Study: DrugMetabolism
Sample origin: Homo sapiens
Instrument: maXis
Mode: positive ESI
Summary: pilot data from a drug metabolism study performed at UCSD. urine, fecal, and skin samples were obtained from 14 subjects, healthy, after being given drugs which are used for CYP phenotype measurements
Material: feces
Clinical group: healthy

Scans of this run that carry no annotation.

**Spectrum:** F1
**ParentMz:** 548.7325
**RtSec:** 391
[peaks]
108.083; 747
115.066; 291
117.089; 999
118.094; 338
149.057; 212
157.962; 228
166.129; 205
175.130; 858
195.162; 283
204.145; 299
233.176; 574
246.128; 220
295.271; 212
303.228; 205
309.224; 275
317.070; 228
367.279; 354
427.853; 268
446.901; 212
483.893; 220
489.084; 236
494.004; 370
$$$$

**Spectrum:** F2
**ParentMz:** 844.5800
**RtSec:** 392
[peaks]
145.005; 21
175.129; 19
264.180; 17
265.191; 20
273.172; 28
285.027; 17
303.224; 22
311.222; 17
320.246; 17
337.135; 23
365.129; 17
403.783; 18
418.299; 27
447.282; 18
706.325; 22
800.954; 27
841.545; 27
842.105; 73
842.255; 17
842.599; 19
842.626; 22
844.583; 999
$$$$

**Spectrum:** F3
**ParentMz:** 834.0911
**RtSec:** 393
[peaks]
99.077; 245
115.071; 293
157.117; 359
175.130; 307
186.123; 616
215.145; 618
233.173; 336
244.165; 440
273.187; 999
274.189; 240
302.205; 226
302.707; 224
331.227; 518
331.731; 271
389.253; 364
447.294; 352
505.334; 523
563.379; 231
621.420; 374
679.465; 290
737.500; 242
795.531; 245
$$$$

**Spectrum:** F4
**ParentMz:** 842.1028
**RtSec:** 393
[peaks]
117.074; 306
173.129; 333
215.145; 759
273.694; 440
302.204; 346
317.248; 440
331.227; 932
337.108; 999
360.841; 293
364.255; 360
383.169; 320
383.799; 386
389.254; 426
489.349; 360
503.411; 360
553.648; 386
563.377; 346
622.437; 533
679.459; 426
799.285; 373
838.873; 320
842.112; 320
$$$$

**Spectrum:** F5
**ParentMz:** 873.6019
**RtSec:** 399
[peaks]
89.044; 91
117.090; 112
206.143; 130
215.139; 98
243.156; 101
272.179; 94
311.007; 134
373.134; 109
476.899; 101
563.388; 109
592.259; 109
593.271; 300
594.283; 235
679.445; 123
708.494; 94
738.997; 116
795.555; 163
849.859; 116
863.590; 98
871.130; 123
871.576; 286
873.590; 999
$$$$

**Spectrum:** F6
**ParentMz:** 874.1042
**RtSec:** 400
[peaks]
90.969; 35
115.073; 36
117.967; 38
215.144; 42
235.153; 35
273.185; 46
336.833; 51
337.108; 41
357.099; 41
447.285; 54
469.336; 36
476.845; 39
563.383; 39
584.803; 38
593.275; 91
692.989; 42
843.165; 60
860.434; 49
871.123; 123
871.594; 131
872.594; 197
874.105; 999
$$$$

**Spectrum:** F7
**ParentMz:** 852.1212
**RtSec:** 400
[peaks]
99.076; 281
108.082; 272
115.072; 315
117.088; 489
137.104; 494
157.121; 331
166.127; 302
175.132; 825
195.146; 133
204.151; 235
224.167; 105
233.176; 999
234.178; 105
262.196; 675
291.217; 624
292.223; 107
337.107; 229
349.256; 203
378.289; 126
425.330; 107
483.355; 174
657.468; 169
$$$$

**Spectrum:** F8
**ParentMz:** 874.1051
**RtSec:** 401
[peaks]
195.149; 46
215.141; 40
230.156; 49
280.180; 56
323.086; 39
349.244; 47
387.234; 36
409.305; 37
473.274; 40
582.879; 36
593.259; 61
621.430; 49
661.440; 42
754.410; 55
852.367; 42
860.227; 39
870.591; 53
871.130; 168
871.616; 101
872.123; 56
872.596; 197
874.107; 999
$$$$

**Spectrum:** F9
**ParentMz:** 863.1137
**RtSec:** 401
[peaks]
101.093; 330
117.086; 560
157.099; 260
157.120; 382
175.132; 323
186.122; 989
197.113; 307
214.138; 257
215.144; 999
235.163; 392
244.167; 659
273.184; 570
302.208; 432
360.246; 481
389.247; 250
418.282; 277
447.293; 475
505.330; 521
563.378; 359
621.412; 471
679.453; 221
795.542; 224
$$$$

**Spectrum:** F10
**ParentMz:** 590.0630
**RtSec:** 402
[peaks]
99.077; 201
108.085; 217
142.070; 248
149.066; 186
193.773; 619
204.087; 232
235.064; 256
253.144; 240
262.147; 201
286.859; 294
290.167; 217
299.077; 302
310.318; 364
318.198; 256
419.206; 209
502.295; 225
505.229; 217
515.087; 194
528.009; 194
545.760; 225
565.990; 279
590.065; 999
$$$$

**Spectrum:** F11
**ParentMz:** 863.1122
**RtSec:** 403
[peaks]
87.039; 278
117.087; 669
157.120; 771
159.139; 407
175.129; 619
186.126; 617
215.144; 999
233.171; 322
244.169; 765
273.186; 856
302.207; 443
302.706; 350
331.226; 641
360.252; 352
389.259; 391
447.292; 460
505.332; 281
563.379; 344
621.424; 490
679.456; 647
737.498; 545
795.536; 539
$$$$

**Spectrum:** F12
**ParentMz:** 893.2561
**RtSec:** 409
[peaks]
223.064; 205
281.050; 197
285.010; 137
297.085; 134
299.062; 282
302.203; 117
337.108; 145
355.071; 999
356.070; 372
357.065; 207
359.026; 250
371.101; 874
372.102; 401
373.090; 169
415.033; 132
429.089; 319
445.126; 329
446.120; 239
447.127; 124
503.107; 165
504.106; 144
577.123; 139
$$$$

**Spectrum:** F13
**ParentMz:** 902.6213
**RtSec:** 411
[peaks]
98.071; 68
108.082; 57
156.989; 71
157.122; 71
164.986; 57
223.073; 95
281.179; 81
506.363; 76
525.273; 65
553.870; 60
734.868; 68
825.622; 62
837.922; 68
837.984; 76
848.577; 90
865.298; 62
880.812; 60
899.641; 65
900.123; 114
900.596; 125
900.650; 231
902.620; 999
$$$$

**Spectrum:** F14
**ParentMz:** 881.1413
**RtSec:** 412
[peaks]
87.041; 209
99.076; 383
101.094; 226
108.083; 270
115.072; 654
117.089; 609
118.094; 181
137.104; 506
157.120; 263
166.126; 496
175.132; 640
204.149; 729
215.163; 250
217.101; 246
233.175; 999
234.178; 280
262.199; 308
291.217; 787
349.247; 253
425.308; 304
483.350; 202
541.390; 229
$$$$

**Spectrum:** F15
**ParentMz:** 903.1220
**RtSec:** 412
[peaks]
175.143; 52
269.005; 64
337.094; 48
421.164; 64
468.700; 60
507.731; 70
599.607; 52
600.060; 56
613.379; 52
617.110; 48
642.970; 48
657.949; 56
713.434; 50
820.011; 48
836.007; 56
867.812; 48
900.156; 52
900.620; 52
900.667; 93
901.255; 60
901.608; 309
903.125; 999
$$$$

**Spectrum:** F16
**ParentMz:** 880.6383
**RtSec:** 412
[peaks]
99.077; 274
101.094; 375
108.081; 298
115.074; 445
117.088; 735
137.100; 202
157.118; 241
159.136; 251
166.124; 256
173.118; 186
175.131; 831
195.148; 241
204.152; 251
233.174; 999
262.195; 546
291.219; 543
320.238; 417
349.256; 254
407.308; 199
425.312; 285
483.351; 248
599.431; 254
$$$$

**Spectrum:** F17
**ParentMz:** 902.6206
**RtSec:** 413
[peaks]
157.100; 34
203.195; 35
233.174; 72
255.127; 35
264.181; 34
293.206; 43
302.211; 38
331.219; 34
420.258; 35
505.343; 39
621.415; 65
622.391; 45
663.499; 49
737.523; 44
838.081; 36
854.603; 52
891.660; 41
899.560; 45
900.145; 102
900.311; 38
900.637; 142
902.622; 999
$$$$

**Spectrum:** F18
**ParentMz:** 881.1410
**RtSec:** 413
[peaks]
87.039; 132
99.077; 261
101.094; 251
108.083; 285
115.072; 297
117.089; 430
137.104; 242
157.119; 258
159.136; 168
166.126; 183
175.131; 999
176.134; 149
177.112; 131
195.151; 245
204.157; 208
217.108; 236
233.174; 564
262.197; 229
291.216; 399
320.247; 125
349.265; 116
407.301; 147
$$$$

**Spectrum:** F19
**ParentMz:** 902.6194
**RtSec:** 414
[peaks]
124.084; 41
157.106; 34
158.101; 40
175.124; 38
255.142; 62
261.105; 43
273.694; 46
297.927; 37
313.199; 49
360.765; 64
389.249; 74
527.779; 33
591.053; 34
676.824; 40
679.416; 33
818.811; 43
899.670; 33
900.144; 72
900.328; 36
900.630; 64
900.668; 59
902.623; 999
$$$$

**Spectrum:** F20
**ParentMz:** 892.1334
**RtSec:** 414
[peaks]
99.077; 390
117.087; 450
157.120; 377
175.130; 886
186.125; 380
215.145; 672
233.173; 605
244.164; 668
273.188; 999
291.218; 308
302.209; 910
331.229; 509
351.254; 281
360.241; 357
389.247; 288
447.306; 410
505.335; 294
563.381; 387
621.424; 308
679.459; 652
737.504; 380
795.539; 360
$$$$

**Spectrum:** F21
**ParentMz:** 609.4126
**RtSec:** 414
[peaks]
108.086; 93
117.087; 62
127.012; 65
204.087; 62
213.109; 86
232.110; 93
232.957; 83
233.175; 88
249.072; 80
262.128; 91
358.187; 88
366.158; 65
371.232; 65
389.256; 88
403.059; 91
447.297; 67
481.317; 70
495.824; 78
496.308; 75
563.280; 73
604.581; 65
609.413; 999
$$$$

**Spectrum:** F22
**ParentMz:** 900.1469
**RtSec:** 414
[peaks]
83.081; 238
186.126; 293
300.224; 257
322.223; 321
330.808; 238
355.169; 247
389.253; 440
398.262; 247
425.315; 238
447.290; 458
487.827; 247
537.524; 238
553.336; 238
661.791; 238
680.452; 458
737.502; 247
764.838; 348
854.713; 293
858.060; 275
871.835; 376
895.638; 247
900.138; 999
$$$$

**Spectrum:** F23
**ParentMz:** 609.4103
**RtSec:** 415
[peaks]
99.075; 64
157.123; 69
174.049; 74
232.141; 87
234.113; 87
249.074; 84
265.133; 89
290.154; 82
302.207; 67
322.209; 79
325.329; 67
328.191; 82
350.718; 79
358.204; 69
388.907; 79
425.309; 84
496.845; 82
510.524; 72
561.364; 77
563.379; 96
572.099; 67
609.412; 999
$$$$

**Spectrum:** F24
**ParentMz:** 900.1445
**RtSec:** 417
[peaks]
115.073; 526
157.120; 491
186.122; 508
215.150; 526
228.140; 403
231.110; 403
233.175; 438
235.170; 631
244.171; 526
302.087; 579
331.226; 456
340.233; 421
389.253; 999
428.012; 403
505.345; 508
516.794; 456
563.259; 403
563.349; 526
591.386; 403
823.447; 648
844.677; 701
900.149; 999
$$$$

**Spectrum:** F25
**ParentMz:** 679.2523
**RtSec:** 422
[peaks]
139.148; 43
186.125; 53
196.138; 43
199.059; 43
211.045; 41
337.106; 782
338.108; 113
339.143; 51
365.063; 43
365.136; 999
366.052; 48
366.137; 357
367.123; 80
395.276; 59
586.761; 49
595.622; 51
627.345; 53
634.747; 62
638.392; 46
655.198; 62
$$$$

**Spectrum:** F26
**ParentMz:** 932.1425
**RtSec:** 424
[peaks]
235.145; 94
331.733; 78
370.086; 106
395.963; 71
476.308; 137
488.316; 86
535.347; 74
555.027; 74
565.270; 71
584.433; 74
672.446; 82
696.008; 102
740.970; 82
852.182; 102
866.901; 82
892.046; 114
896.535; 94
912.641; 90
929.160; 349
929.682; 129
930.638; 121
932.144; 999
$$$$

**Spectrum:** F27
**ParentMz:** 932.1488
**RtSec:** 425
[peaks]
103.072; 41
175.135; 33
184.988; 31
186.125; 68
206.138; 47
285.038; 39
387.246; 39
411.050; 39
437.100; 32
524.377; 31
567.024; 32
580.366; 43
646.798; 31
679.465; 39
792.401; 31
796.541; 33
836.567; 47
928.605; 37
929.648; 61
930.174; 40
930.642; 60
932.148; 999
$$$$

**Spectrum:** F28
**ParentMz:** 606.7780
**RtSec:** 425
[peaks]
87.041; 240
99.075; 281
108.083; 281
115.082; 101
117.088; 999
135.096; 161
137.103; 379
157.119; 221
159.141; 101
173.114; 190
175.137; 341
177.138; 111
233.173; 974
291.212; 199
309.232; 114
425.311; 164
483.353; 126
484.337; 126
541.380; 180
544.572; 117
599.446; 111
603.470; 111
$$$$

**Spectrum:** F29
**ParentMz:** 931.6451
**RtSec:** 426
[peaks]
163.095; 41
174.073; 39
186.120; 50
216.164; 37
238.044; 31
298.793; 33
299.066; 35
332.220; 44
343.087; 41
351.222; 34
363.849; 44
563.384; 38
591.923; 33
621.422; 72
678.853; 39
679.464; 34
737.497; 34
855.904; 33
929.157; 52
929.200; 41
929.694; 42
931.649; 999
$$$$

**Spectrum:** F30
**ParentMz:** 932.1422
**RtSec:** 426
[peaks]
115.072; 51
175.125; 40
209.010; 35
229.148; 37
232.108; 42
290.156; 37
378.788; 51
407.287; 38
476.844; 37
491.799; 45
506.333; 37
563.381; 42
585.504; 35
825.486; 45
853.590; 41
888.875; 55
925.064; 37
928.676; 41
929.175; 97
929.652; 45
930.168; 45
932.146; 999
$$$$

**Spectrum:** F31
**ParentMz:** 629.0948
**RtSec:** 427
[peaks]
99.077; 112
166.125; 84
175.134; 109
247.830; 87
263.128; 179
267.056; 103
290.842; 89
291.226; 103
299.052; 81
306.211; 137
319.683; 98
328.178; 81
357.698; 126
386.216; 98
389.239; 95
409.284; 103
414.243; 95
438.284; 126
446.257; 81
467.304; 140
562.014; 84
629.090; 999
$$$$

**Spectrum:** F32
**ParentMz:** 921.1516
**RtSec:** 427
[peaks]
81.026; 204
99.076; 222
157.102; 189
157.122; 277
175.128; 362
215.148; 177
233.170; 201
235.159; 177
244.164; 344
264.179; 241
273.183; 436
302.209; 999
302.705; 250
389.274; 305
447.300; 201
476.834; 174
563.373; 265
621.417; 244
679.460; 231
735.480; 174
737.482; 299
795.544; 341
$$$$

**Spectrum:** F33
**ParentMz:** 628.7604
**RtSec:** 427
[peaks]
87.041; 110
108.081; 157
137.116; 125
174.071; 160
175.135; 91
193.772; 100
209.115; 135
213.120; 106
213.787; 163
226.138; 106
232.110; 166
244.165; 94
267.168; 113
290.157; 141
290.844; 110
328.192; 110
343.071; 97
387.723; 100
438.277; 125
563.372; 113
621.527; 106
628.760; 999
$$$$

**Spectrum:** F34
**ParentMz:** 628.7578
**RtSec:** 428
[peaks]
99.077; 102
117.089; 119
175.130; 174
194.107; 119
195.153; 129
203.091; 107
204.090; 134
206.139; 107
233.107; 137
261.131; 152
286.856; 97
315.087; 94
328.179; 94
353.958; 97
357.208; 92
358.209; 102
365.137; 122
438.289; 124
575.623; 97
608.380; 97
627.072; 97
628.759; 999
$$$$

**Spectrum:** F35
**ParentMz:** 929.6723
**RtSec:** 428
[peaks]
99.078; 319
157.105; 402
157.119; 388
175.130; 527
179.072; 361
215.141; 721
218.897; 319
259.068; 347
262.207; 402
273.182; 361
331.228; 652
343.002; 361
360.235; 319
417.144; 430
505.348; 430
622.061; 319
651.474; 569
679.456; 347
795.526; 430
854.596; 333
882.497; 347
929.661; 999
$$$$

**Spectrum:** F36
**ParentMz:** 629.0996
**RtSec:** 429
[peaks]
101.088; 81
137.107; 127
157.095; 102
175.095; 73
175.135; 156
194.108; 90
213.113; 69
213.786; 69
232.113; 94
248.169; 77
250.873; 69
262.187; 69
328.691; 96
360.761; 73
361.959; 69
438.275; 73
447.292; 123
552.128; 75
582.273; 77
604.025; 85
605.633; 83
629.097; 999
$$$$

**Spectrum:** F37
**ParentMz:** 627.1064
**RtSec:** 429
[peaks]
193.774; 69
213.121; 44
291.943; 45
623.036; 292
624.036; 999
625.036; 172
$$$$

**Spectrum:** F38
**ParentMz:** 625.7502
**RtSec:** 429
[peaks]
475.996; 46
540.006; 74
541.008; 41
622.029; 999
623.032; 803
624.034; 172
$$$$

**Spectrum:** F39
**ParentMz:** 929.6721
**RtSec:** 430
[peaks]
153.011; 446
166.986; 338
186.119; 338
222.109; 338
273.179; 324
291.213; 351
329.976; 338
349.242; 486
359.029; 324
447.292; 688
505.333; 364
621.422; 459
726.508; 378
739.512; 392
795.534; 554
854.119; 351
859.151; 513
892.846; 432
907.943; 378
911.620; 338
924.103; 338
929.676; 999
$$$$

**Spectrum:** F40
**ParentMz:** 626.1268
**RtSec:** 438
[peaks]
622.031; 140
623.031; 999
624.031; 191
$$$$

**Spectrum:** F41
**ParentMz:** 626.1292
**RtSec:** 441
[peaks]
541.006; 41
622.031; 101
623.031; 999
624.035; 155
$$$$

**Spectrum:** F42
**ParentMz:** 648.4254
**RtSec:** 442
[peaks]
99.074; 67
115.075; 55
137.106; 64
151.973; 62
175.135; 69
193.773; 53
290.155; 43
305.874; 91
333.181; 52
337.105; 999
338.106; 148
364.252; 44
438.303; 56
588.555; 99
641.447; 46
645.139; 44
648.432; 431
$$$$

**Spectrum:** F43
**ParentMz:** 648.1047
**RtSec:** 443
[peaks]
117.087; 173
174.079; 93
175.129; 132
209.034; 60
236.851; 65
248.163; 86
265.862; 86
267.181; 76
283.034; 58
309.195; 58
320.245; 65
337.107; 999
338.107; 143
357.212; 69
389.271; 55
409.274; 55
487.318; 69
528.990; 60
567.268; 79
587.554; 102
646.460; 81
648.106; 923
$$$$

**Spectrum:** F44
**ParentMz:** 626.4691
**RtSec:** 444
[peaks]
108.084; 119
117.088; 78
137.105; 56
157.122; 55
175.133; 70
233.176; 42
478.991; 57
541.006; 64
622.028; 50
623.031; 999
624.033; 269
$$$$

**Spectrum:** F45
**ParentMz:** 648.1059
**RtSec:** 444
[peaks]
99.075; 65
115.962; 56
117.080; 81
154.058; 44
174.072; 59
175.130; 72
213.116; 45
224.175; 48
231.070; 50
233.174; 55
247.833; 48
263.009; 53
267.179; 53
291.216; 98
303.682; 47
337.032; 51
337.104; 999
338.112; 98
412.696; 53
438.288; 69
570.157; 48
648.107; 751
$$$$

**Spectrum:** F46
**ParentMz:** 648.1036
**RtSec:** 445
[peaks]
115.077; 52
159.962; 48
175.067; 66
186.120; 145
189.003; 70
191.022; 94
207.015; 50
257.806; 54
271.143; 62
278.157; 56
288.875; 50
337.030; 72
337.106; 999
372.257; 54
409.271; 88
413.100; 48
413.954; 66
467.314; 70
552.340; 52
557.581; 58
557.684; 56
648.108; 925
$$$$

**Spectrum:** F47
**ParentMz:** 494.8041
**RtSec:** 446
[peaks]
182.008; 92
215.036; 89
259.787; 89
265.787; 120
284.808; 109
300.831; 122
312.832; 97
318.792; 342
334.816; 125
336.801; 345
352.822; 89
363.794; 122
379.800; 175
381.807; 228
426.790; 253
451.737; 92
453.776; 117
469.792; 97
471.797; 200
487.815; 214
489.806; 999
490.814; 209
$$$$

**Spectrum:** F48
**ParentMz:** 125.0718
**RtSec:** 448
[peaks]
83.055; 88
83.933; 46
84.039; 70
84.054; 67
92.946; 51
101.946; 137
102.947; 139
107.063; 58
108.064; 46
109.032; 46
115.960; 999
116.969; 370
119.958; 70
$$$$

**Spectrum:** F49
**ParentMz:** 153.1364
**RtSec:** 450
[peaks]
96.060; 27
109.072; 47
113.100; 41
115.124; 30
118.936; 33
124.081; 34
125.106; 39
135.086; 52
136.084; 50
137.090; 31
137.947; 33
153.137; 999
$$$$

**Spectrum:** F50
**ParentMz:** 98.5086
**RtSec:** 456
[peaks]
77.995; 155
86.002; 45
87.000; 999
88.000; 91
95.009; 40
96.006; 601
$$$$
